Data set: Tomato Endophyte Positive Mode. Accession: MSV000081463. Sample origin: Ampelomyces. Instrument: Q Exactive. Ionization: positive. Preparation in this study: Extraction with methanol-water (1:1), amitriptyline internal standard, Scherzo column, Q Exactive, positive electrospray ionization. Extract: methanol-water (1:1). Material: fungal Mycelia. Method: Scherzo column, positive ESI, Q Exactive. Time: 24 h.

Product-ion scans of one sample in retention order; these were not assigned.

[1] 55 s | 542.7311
122.9245	100
206.8860	57
290.8468	18

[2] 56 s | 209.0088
122.9246	54
124.9226	100
209.0092	22

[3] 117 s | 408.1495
74.0968	1
140.0684	11
159.0280	100
272.1105	34

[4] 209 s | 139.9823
74.0967	28
80.9452	10
94.0652	2
98.9556	3
111.9684	3
112.0758	2
114.0889	3
116.9660	100
122.0601	2
139.9821	38

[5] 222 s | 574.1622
159.0280	18
174.0388	100
291.0697	9
306.0804	79

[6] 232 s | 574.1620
159.0279	17
174.0388	100
291.0695	9
306.0804	79

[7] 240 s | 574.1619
159.0279	17
174.0388	100
291.0696	9
306.0804	74

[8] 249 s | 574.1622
159.0280	16
174.0388	100
291.0701	8
306.0805	80

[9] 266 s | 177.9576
91.0543	53
95.0491	2
118.0865	2
119.0492	100
122.0604	1
136.9312	4
150.0551	10
154.9417	16
172.9524	98
177.9608	1

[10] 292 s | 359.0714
70.0653	5
172.9518	3
176.9924	16
187.0577	16
195.0030	51
198.9854	3
205.0686	33
267.0237	22
285.0332	3
359.0716	100

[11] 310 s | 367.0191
156.9746	6
174.9854	6
195.0032	100
213.0010	22
231.0112	3
236.9411	33
254.9515	38
292.9669	11
310.9774	10
348.9941	14

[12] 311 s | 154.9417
84.0809	2
98.9842	100
110.0602	1
111.0444	2
111.0920	2
116.9947	3
124.9997	1
127.0865	1
136.9312	4
154.9417	14

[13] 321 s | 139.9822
74.0967	4
80.9453	10
94.0653	2
98.9554	4
98.9842	7
111.9683	2
112.0758	2
116.9660	100
122.0601	3
139.9822	37

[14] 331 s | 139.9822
74.0967	5
80.9453	10
94.0652	3
98.9554	4
98.9843	5
111.9684	3
112.0759	3
116.9660	100
122.0599	2
139.9822	39

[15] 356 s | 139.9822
74.0967	5
80.9452	10
94.0651	2
98.9556	3
111.9684	2
112.0759	2
116.9660	100
122.0602	2
129.9790	2
139.9821	36

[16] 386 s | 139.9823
74.0967	32
80.9452	9
94.0651	2
98.9556	4
111.9683	2
112.0759	2
114.0889	3
116.9660	100
122.0602	2
139.9821	38

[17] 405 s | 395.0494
170.9904	4
189.0014	3
209.0188	100
227.0170	6
233.0266	5
250.9571	8
264.9724	26
268.9673	4
282.9827	20
339.0100	7

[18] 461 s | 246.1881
85.0285	100
85.0648	2
144.1020	2
187.0966	12

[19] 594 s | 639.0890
172.9523	13
200.9835	62
218.9943	32
252.9184	13
257.0096	16
280.9494	17
308.9803	18
365.0076	14
393.0023	11
439.0443	100

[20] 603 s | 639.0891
172.9523	12
200.9835	61
218.9943	29
252.9185	13
257.0096	17
280.9494	16
308.9803	19
365.0077	13
393.0024	11
439.0443	100

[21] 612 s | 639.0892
172.9523	12
200.9835	62
218.9943	29
252.9184	12
257.0097	17
280.9494	17
308.9803	19
326.9916	11
365.0076	15
439.0443	100

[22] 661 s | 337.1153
81.0700	1
95.0856	2
202.0494	2
220.0611	2
258.1123	6
262.0836	6
280.0941	2
305.0891	100
318.2122	1
337.1171	5

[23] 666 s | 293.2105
79.0545	60
81.0701	61
83.0857	45
93.0700	68
95.0492	52
95.0856	48
107.0492	82
163.1119	82
275.2003	100
293.2095	66

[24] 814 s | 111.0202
70.0655	2
78.9990	1
87.0041	9
88.0043	100
89.0020	4
97.0096	63
98.0069	1
98.9613	1
102.9564	1
106.0149	3

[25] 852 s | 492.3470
83.0857	52
93.0700	32
95.0856	33
177.1275	54
198.1280	42
289.2159	40
424.2856	28
436.2849	74
474.3359	32
492.3432	100

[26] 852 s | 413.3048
81.0700	19
83.0857	34
91.0543	17
95.0856	22
105.0699	13
119.0857	14
147.0806	56
165.0912	62
395.2919	14
413.3021	100

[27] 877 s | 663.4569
251.0472	10
327.0780	100
383.1411	61
385.1994	16
387.2147	15
439.2034	83
495.2662	100
551.3287	81
607.3918	48
663.4514	12

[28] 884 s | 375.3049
81.0700	74
95.0855	20
123.1169	100
209.1338	7
223.1481	10
235.1495	9
237.1644	8
249.1640	13
251.1798	8
252.1876	11

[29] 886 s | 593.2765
152.0807	3
245.1156	3
248.1375	5
259.1299	10
310.3105	3
316.2007	41
460.2260	3
461.2361	4
533.2537	22
593.2771	100

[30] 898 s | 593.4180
81.0703	6
183.0825	5
248.1390	14
259.1311	23
310.3094	35
314.1847	7
316.2003	43
538.9915	7
551.0884	6
593.4193	100
